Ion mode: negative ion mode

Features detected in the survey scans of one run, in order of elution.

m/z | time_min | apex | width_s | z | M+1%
294.839 | 18.36 | 1.1e1 | 6 | - | -
684.628 | 18.36 | 4.1e0 | 3 | - | -
152.893 | 18.37 | 2.3e1 | 6 | - | -
105.936 | 18.37 | 7.6e0 | 3 | - | -
469.775 | 18.38 | 1.5e1 | 5 | - | -
541.708 | 18.38 | 1.0e1 | 6 | - | -
611.166 | 18.38 | 2.0e0 | 4 | - | -
178.979 | 18.38 | 7.8e0 | 3 | - | -
401.796 | 18.38 | 4.1e0 | 5 | - | -
138.012 | 18.38 | 2.0e0 | 3 | - | -
117.928 | 18.39 | 5.8e0 | 4 | - | -
138.912 | 18.39 | 5.1e0 | 5 | - | -
182.902 | 18.39 | 3.0e0 | 3 | - | -
142.950 | 18.39 | 3.0e0 | 4 | - | -
576.708 | 18.39 | 2.0e0 | 4 | - | -
101.941 | 18.40 | 7.1e0 | 5 | - | -
456.755 | 18.40 | 7.1e0 | 3 | - | -
143.907 | 18.40 | 3.0e0 | 3 | - | -
189.865 | 18.40 | 2.0e0 | 4 | - | -
100.936 | 18.41 | 4.1e0 | 4 | - | -
218.868 | 18.42 | 1.7e1 | 4 | - | -
223.846 | 18.42 | 3.0e0 | 2 | - | -
420.791 | 18.43 | 1.5e1 | 7 | - | -
118.992 | 18.43 | 9.1e0 | 10 | - | -
229.025 | 18.43 | 5.1e0 | 4 | - | -
451.798 | 18.43 | 5.1e0 | 5 | - | -
424.782 | 18.43 | 1.1e1 | 6 | - | -
134.862 | 18.43 | 6.1e0 | 4 | - | -
210.950 | 18.43 | 5.1e0 | 3 | - | -
845.497 | 18.43 | 3.0e0 | 5 | - | -
180.967 | 18.43 | 3.0e0 | 4 | - | -
627.683 | 18.43 | 3.0e0 | 5 | - | -
661.699 | 18.43 | 2.0e0 | 3 | - | -
103.954 | 18.44 | 4.1e0 | 6 | - | -
616.658 | 18.44 | 2.0e0 | 5 | - | -
144.941 | 18.45 | 3.0e0 | 6 | - | -
479.701 | 18.46 | 3.0e0 | 6 | - | -
152.898 | 18.47 | 2.0e1 | 9 | - | -
136.912 | 18.47 | 5.1e0 | 7 | - | -
500.721 | 18.47 | 4.1e0 | 4 | - | -
614.684 | 18.47 | 3.0e0 | 4 | - | -
145.932 | 18.48 | 1.6e1 | 4 | - | -
161.892 | 18.48 | 5.7e0 | 4 | - | -
480.731 | 18.48 | 4.4e0 | 3 | - | -
230.864 | 18.48 | 4.1e0 | 5 | - | -
425.778 | 18.48 | 4.1e0 | 3 | - | -
134.990 | 18.49 | 1.1e1 | 10 | - | -
229.018 | 18.49 | 7.1e0 | 5 | - | -
172.869 | 18.49 | 6.1e0 | 5 | - | -
391.780 | 18.49 | 4.1e0 | 5 | - | -
368.831 | 18.49 | 2.0e0 | 5 | - | -
162.982 | 18.50 | 1.2e1 | 5 | - | -
570.712 | 18.50 | 9.1e0 | 3 | - | -
761.639 | 18.50 | 2.0e0 | 4 | - | -
263.863 | 18.51 | 2.4e1 | 4 | - | -
307.857 | 18.51 | 2.3e1 | 2 | - | -
183.012 | 18.51 | 1.4e1 | 5 | - | -
180.905 | 18.51 | 6.6e0 | 5 | - | -
127.874 | 18.51 | 2.0e0 | 5 | - | -
116.926 | 18.52 | 1.6e1 | 2 | - | -
160.889 | 18.53 | 1.1e1 | 9 | - | -
115.919 | 18.53 | 4.1e0 | 8 | - | -
609.714 | 18.53 | 3.0e0 | 5 | - | -
385.791 | 18.53 | 2.0e0 | 4 | - | -
218.872 | 18.54 | 1.5e1 | 3 | - | -
178.976 | 18.54 | 1.3e1 | 7 | - | -
104.930 | 18.54 | 6.1e0 | 4 | - | -
130.885 | 18.54 | 5.1e0 | 3 | - | -
335.793 | 18.55 | 4.1e0 | 4 | - | -
156.891 | 18.56 | 9.2e0 | 4 | - | -
164.896 | 18.56 | 8.1e0 | 4 | - | -
465.753 | 18.56 | 2.0e0 | 3 | - | -
116.927 | 18.58 | 1.6e1 | 6 | - | -
129.880 | 18.58 | 1.0e1 | 5 | - | -
395.832 | 18.58 | 4.1e0 | 6 | - | -
180.978 | 18.58 | 4.1e0 | 4 | - | -
738.581 | 18.58 | 3.0e0 | 3 | - | -
103.918 | 18.59 | 1.1e1 | 5 | - | -
207.836 | 18.59 | 3.0e0 | 3 | - | -
492.719 | 18.59 | 3.0e0 | 3 | - | -
379.786 | 18.60 | 8.5e0 | 4 | - | -
118.992 | 18.60 | 8.1e0 | 5 | - | -
164.889 | 18.60 | 7.1e0 | 5 | - | -
144.946 | 18.60 | 6.1e0 | 5 | - | -
335.793 | 18.60 | 4.1e0 | 4 | - | -
103.922 | 18.60 | 1.4e1 | 14 | - | -
570.694 | 18.60 | 7.1e0 | 5 | - | -
480.744 | 18.60 | 5.1e0 | 4 | - | -
206.970 | 18.61 | 1.6e1 | 4 | - | -
217.862 | 18.64 | 1.7e1 | 3 | - | -
586.692 | 18.64 | 3.0e0 | 3 | - | -
334.788 | 18.65 | 9.6e0 | 3 | - | -
498.792 | 18.66 | 3.0e0 | 5 | - | -
117.928 | 18.66 | 3.0e0 | 5 | - | -
262.862 | 18.68 | 1.7e1 | 5 | - | -
175.859 | 18.68 | 3.0e0 | 4 | - | -
119.001 | 18.68 | 3.0e0 | 3 | - | -
599.737 | 18.68 | 2.0e0 | 5 | - | -
100.931 | 18.69 | 4.4e0 | 8 | - | -
559.679 | 18.69 | 3.0e0 | 4 | - | -
162.985 | 18.70 | 1.3e1 | 8 | - | -
116.928 | 18.71 | 1.6e1 | 7 | - | -
502.699 | 18.71 | 4.1e0 | 2 | - | -
176.853 | 18.71 | 4.1e0 | 5 | - | -
160.889 | 18.71 | 7.1e0 | 4 | - | -
132.910 | 18.71 | 3.0e0 | 4 | - | -
259.868 | 18.71 | 2.0e0 | 4 | - | -
219.880 | 18.72 | 3.0e0 | 8 | - | -
136.869 | 18.72 | 3.0e0 | 4 | - | -
190.927 | 18.73 | 2.9e1 | 4 | - | -
429.796 | 18.73 | 4.1e0 | 3 | - | -
101.942 | 18.74 | 7.8e0 | 4 | - | -
206.976 | 18.75 | 1.8e1 | 5 | - | -
103.919 | 18.75 | 1.1e1 | 4 | - | -
173.868 | 18.76 | 2.8e1 | 9 | - | -
156.900 | 18.76 | 6.6e0 | 2 | - | -
455.775 | 18.76 | 3.0e0 | 4 | - | -
129.937 | 18.76 | 2.0e0 | 4 | - | -
178.980 | 18.78 | 9.1e0 | 4 | - | -
118.994 | 18.79 | 1.2e1 | 5 | - | -
677.665 | 18.79 | 2.0e0 | 3 | - | -
145.931 | 18.80 | 1.3e1 | 6 | - | -
235.932 | 18.81 | 5.1e0 | 3 | - | -
129.943 | 18.81 | 3.5e0 | 5 | - | -
152.897 | 18.82 | 1.6e1 | 4 | - | -
262.858 | 18.82 | 1.5e1 | 6 | - | -
100.937 | 18.82 | 6.1e0 | 4 | - | -
171.872 | 18.82 | 4.1e0 | 6 | - | -
146.938 | 18.82 | 2.9e1 | 18 | - | -
183.011 | 18.82 | 1.5e1 | 8 | - | -
116.933 | 18.82 | 1.5e1 | 5 | - | -
352.855 | 18.83 | 1.3e1 | 4 | - | -
160.894 | 18.83 | 1.3e1 | 17 | - | -
178.978 | 18.83 | 1.2e1 | 9 | - | -
112.987 | 18.83 | 4.1e0 | 5 | - | -
104.926 | 18.83 | 3.0e0 | 5 | - | -
116.926 | 18.84 | 1.3e1 | 6 | - | -
162.892 | 18.85 | 1.5e1 | 4 | - | -
226.872 | 18.85 | 3.0e0 | 3 | - | -
162.932 | 18.86 | 4.1e0 | 3 | - | -
234.909 | 18.88 | 4.1e0 | 6 | - | -
115.931 | 18.88 | 3.0e0 | 4 | - | -
134.985 | 18.89 | 1.2e1 | 3 | - | -
159.891 | 18.90 | 1.0e1 | 10 | - | -
190.926 | 18.93 | 2.4e1 | 7 | - | -
162.985 | 18.93 | 1.6e1 | 10 | - | -
118.991 | 18.93 | 1.2e1 | 4 | - | -
112.985 | 18.93 | 2.0e0 | 5 | - | -
194.918 | 18.93 | 3.0e0 | 4 | - | -
128.930 | 18.93 | 3.0e0 | 5 | - | -
117.932 | 18.95 | 5.1e0 | 7 | - | -
352.852 | 18.96 | 1.4e1 | 3 | - | -
206.976 | 18.97 | 1.7e1 | 3 | - | -
217.856 | 18.97 | 1.2e1 | 5 | - | -
496.725 | 18.98 | 4.1e0 | 7 | - | -
263.868 | 18.98 | 2.2e1 | 9 | - | -
162.981 | 18.98 | 1.6e1 | 5 | - | -
116.927 | 18.99 | 1.9e1 | 5 | - | -
129.888 | 18.99 | 3.0e0 | 4 | - | -
158.892 | 19.00 | 9.1e0 | 6 | - | -
129.932 | 19.00 | 3.0e0 | 6 | - | -
162.895 | 19.01 | 1.5e1 | 9 | - | -
541.725 | 19.02 | 4.1e0 | 4 | - | -
161.899 | 19.03 | 1.0e1 | 5 | - | -
183.017 | 19.04 | 1.8e1 | 11 | - | -
178.976 | 19.04 | 9.1e0 | 4 | - | -
535.717 | 19.04 | 3.0e0 | 3 | - | -
174.880 | 19.05 | 1.2e1 | 2 | - | -
541.725 | 19.05 | 4.1e0 | 4 | - | -
150.907 | 19.06 | 6.6e0 | 3 | - | -
297.834 | 19.06 | 4.1e0 | 4 | - | -
218.864 | 19.07 | 1.3e1 | 3 | - | -
771.591 | 19.07 | 2.0e0 | 4 | - | -
117.930 | 19.08 | 7.9e0 | 4 | - | -
457.793 | 19.08 | 4.1e0 | 6 | - | -
100.930 | 19.09 | 4.4e0 | 6 | - | -
173.872 | 19.10 | 2.1e1 | 13 | - | -
395.787 | 19.10 | 4.1e0 | 4 | - | -
188.937 | 19.11 | 3.0e0 | 5 | - | -
503.704 | 19.11 | 2.0e0 | 4 | - | -
116.928 | 19.12 | 1.7e1 | 8 | - | -
158.893 | 19.12 | 9.1e0 | 4 | - | -
190.930 | 19.14 | 1.9e1 | 5 | - | -
162.985 | 19.15 | 1.3e1 | 12 | - | -
307.863 | 19.15 | 1.2e1 | 4 | - | -
178.974 | 19.16 | 1.0e1 | 4 | - | -
146.937 | 19.17 | 2.5e1 | 6 | - | -
615.682 | 19.17 | 6.1e0 | 8 | - | -
230.874 | 19.17 | 5.1e0 | 3 | - | -
180.910 | 19.19 | 4.1e0 | 4 | - | -
182.901 | 19.19 | 3.8e0 | 4 | - | -
115.922 | 19.20 | 4.1e0 | 3 | - | -
294.840 | 19.20 | 2.0e0 | 4 | - | -
218.873 | 19.20 | 1.0e1 | 3 | - | -
145.930 | 19.20 | 8.0e0 | 5 | - | -
132.864 | 19.21 | 4.1e0 | 5 | - | -
190.925 | 19.22 | 2.1e1 | 7 | - | -
150.911 | 19.22 | 6.1e0 | 5 | - | -
162.896 | 19.24 | 1.4e1 | 7 | - | -
117.934 | 19.25 | 5.1e0 | 6 | - | -
158.892 | 19.25 | 5.0e0 | 3 | - | -
541.733 | 19.26 | 4.1e0 | 3 | - | -
183.014 | 19.26 | 1.7e1 | 8 | - | -
103.921 | 19.26 | 1.1e1 | 5 | - | -
420.786 | 19.26 | 4.1e0 | 4 | - | -
300.872 | 19.28 | 2.7e0 | 5 | - | -
234.867 | 19.29 | 3.0e0 | 4 | - | -
145.931 | 19.30 | 8.1e0 | 3 | - | -
262.857 | 19.31 | 1.0e1 | 4 | - | -
174.877 | 19.31 | 9.1e0 | 10 | - | -
165.903 | 19.31 | 4.1e0 | 5 | - | -
125.881 | 19.32 | 2.0e0 | 3 | - | -
101.937 | 19.33 | 4.4e0 | 5 | - | -
180.969 | 19.33 | 4.1e0 | 2 | - | -
176.853 | 19.33 | 4.1e0 | 3 | - | -
118.993 | 19.34 | 1.2e1 | 8 | - | -
134.990 | 19.35 | 1.1e1 | 5 | - | -
205.915 | 19.35 | 3.0e0 | 5 | - | -
138.017 | 19.36 | 2.0e0 | 4 | - | -
151.922 | 19.37 | 2.0e0 | 5 | - | -
161.897 | 19.37 | 6.1e0 | 5 | - | -
235.918 | 19.38 | 6.1e0 | 5 | - | -
609.652 | 19.38 | 3.0e0 | 3 | - | -
456.735 | 19.38 | 3.0e0 | 5 | - | -
206.972 | 19.41 | 2.2e1 | 16 | - | -
263.864 | 19.41 | 1.6e1 | 3 | - | -
116.929 | 19.42 | 1.8e1 | 4 | - | -
171.877 | 19.42 | 3.0e0 | 6 | - | -
465.760 | 19.43 | 2.0e0 | 4 | - | -
316.864 | 19.44 | 4.1e0 | 3 | - | -
129.885 | 19.45 | 3.0e0 | 4 | - | -
